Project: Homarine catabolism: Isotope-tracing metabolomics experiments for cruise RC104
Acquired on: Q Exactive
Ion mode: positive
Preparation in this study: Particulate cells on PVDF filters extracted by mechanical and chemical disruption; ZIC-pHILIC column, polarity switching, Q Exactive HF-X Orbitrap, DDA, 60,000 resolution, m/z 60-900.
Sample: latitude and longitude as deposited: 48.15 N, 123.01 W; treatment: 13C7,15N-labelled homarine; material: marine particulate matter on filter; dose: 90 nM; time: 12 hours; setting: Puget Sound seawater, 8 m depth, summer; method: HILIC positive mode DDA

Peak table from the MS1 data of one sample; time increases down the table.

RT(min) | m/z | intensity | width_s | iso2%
19.69 | 543.941 | 7.4e3 | 58 | -
19.69 | 88.088 | 6.6e3 | 26 | -
19.71 | 130.098 | 1.2e4 | 38 | -
19.71 | 184.037 | 8.7e3 | 85 | -
19.71 | 98.060 | 8.1e3 | 8 | -
19.74 | 157.979 | 3.1e4 | 400 | -
19.74 | 111.541 | 9.7e3 | 23 | -
19.74 | 141.006 | 8.9e3 | 59 | -
19.74 | 259.008 | 8.3e3 | 43 | -
19.74 | 289.984 | 7.4e3 | 20 | -
19.74 | 382.958 | 7.2e3 | 13 | -
19.74 | 123.010 | 6.6e3 | 10 | -
19.76 | 142.123 | 9.6e3 | 28 | -
19.76 | 83.039 | 8.3e3 | 22 | -
19.76 | 353.981 | 6.7e3 | 12 | -
19.78 | 203.955 | 7.3e3 | 12 | -
19.81 | 127.087 | 1.6e4 | 99 | -
19.81 | 259.020 | 8.2e3 | 21 | -
19.83 | 91.030 | 2.2e4 | 47 | -
19.83 | 142.048 | 1.5e4 | 22 | -
19.83 | 415.981 | 1.1e4 | 62 | -
19.83 | 191.957 | 8.2e3 | 14 | -
19.83 | 216.005 | 7.4e3 | 18 | -
19.83 | 156.077 | 7.2e3 | 15 | -
19.85 | 213.098 | 2.6e4 | 489 | -
19.85 | 109.076 | 8.7e3 | 69 | -
19.85 | 202.997 | 8.0e3 | 21 | -
19.85 | 286.985 | 7.6e3 | 53 | -
19.88 | 119.040 | 3.8e4 | 21 | -
19.88 | 187.126 | 9.2e3 | 101 | -
19.88 | 178.123 | 8.1e3 | 18 | -
19.88 | 274.274 | 8.0e3 | 24 | -
19.88 | 118.123 | 8.0e3 | 13 | -
19.88 | 242.996 | 7.7e3 | 15 | -
19.88 | 539.872 | 7.4e3 | 14 | -
19.90 | 384.402 | 1.0e4 | 28 | -
19.90 | 243.207 | 8.6e3 | 67 | -
19.92 | 192.954 | 7.9e3 | 33 | -
19.92 | 132.149 | 7.7e3 | 12 | -
19.95 | 156.982 | 2.4e4 | 11 | -
19.95 | 168.050 | 9.4e3 | 42 | -
19.95 | 315.003 | 8.1e3 | 108 | -
19.95 | 109.101 | 7.6e3 | 21 | -
19.95 | 375.116 | 7.4e3 | 41 | -
19.95 | 238.035 | 7.3e3 | 18 | -
19.95 | 163.075 | 7.2e3 | 21 | -
19.96 | 123.394 | 1.2e4 | 28 | -
19.96 | 416.978 | 9.4e3 | 84 | -
19.96 | 112.051 | 8.6e3 | 33 | -
19.96 | 73.078 | 8.3e3 | 11 | -
19.96 | 158.154 | 8.2e3 | 42 | -
19.96 | 300.965 | 7.2e3 | 45 | -
19.96 | 327.944 | 6.6e3 | 19 | -
19.99 | 663.861 | 9.2e3 | 46 | -
19.99 | 124.097 | 9.0e3 | 19 | -
19.99 | 361.919 | 8.2e3 | 25 | -
19.99 | 141.113 | 6.6e3 | 15 | -
20.01 | 243.016 | 1.2e4 | 93 | -
20.01 | 87.056 | 7.8e3 | 26 | -
20.01 | 123.066 | 7.6e3 | 16 | -
20.01 | 121.973 | 7.3e3 | 18 | -
20.01 | 103.551 | 6.6e3 | 14 | -
20.03 | 140.017 | 1.0e4 | 9 | -
20.03 | 495.883 | 7.2e3 | 14 | -
20.06 | 253.965 | 3.6e4 | 516 | -
20.06 | 100.051 | 9.3e3 | 79 | -
20.06 | 99.092 | 8.8e3 | 18 | -
20.06 | 648.885 | 8.2e3 | 21 | -
20.08 | 294.978 | 1.0e4 | 29 | -
20.08 | 454.960 | 8.9e3 | 25 | -
20.08 | 245.020 | 8.7e3 | 20 | -
20.08 | 312.016 | 7.6e3 | 28 | -
20.08 | 198.001 | 7.3e3 | 17 | -
20.08 | 242.996 | 6.8e3 | 7 | -
20.10 | 289.958 | 8.7e3 | 43 | -
20.10 | 344.955 | 8.3e3 | 45 | -
20.10 | 117.066 | 7.5e3 | 64 | -
20.10 | 256.975 | 6.8e3 | 13 | -
20.13 | 283.954 | 9.8e3 | 88 | -
20.13 | 88.088 | 9.5e3 | 27 | -
20.13 | 229.199 | 8.1e3 | 13 | -
20.15 | 138.969 | 1.3e4 | 28 | -
20.15 | 220.990 | 6.9e3 | 8 | -
20.18 | 525.893 | 9.9e3 | 63 | -
20.18 | 161.107 | 9.1e3 | 58 | -
20.18 | 145.019 | 8.2e3 | 11 | -
20.20 | 112.100 | 1.2e4 | 128 | -
20.20 | 308.990 | 8.6e3 | 15 | -
20.20 | 330.975 | 8.4e3 | 15 | -
20.22 | 240.985 | 1.1e4 | 72 | -
20.22 | 289.000 | 8.6e3 | 82 | -
20.22 | 244.190 | 8.1e3 | 10 | -
20.22 | 308.957 | 8.0e3 | 76 | -
20.22 | 101.079 | 7.4e3 | 18 | -
20.22 | 295.978 | 7.4e3 | 11 | -
20.22 | 280.002 | 7.4e3 | 20 | -
20.22 | 142.996 | 7.0e3 | 13 | -
20.22 | 499.951 | 6.6e3 | 34 | -
20.25 | 83.016 | 3.5e4 | 5 | -
20.25 | 156.982 | 2.4e4 | 14 | -
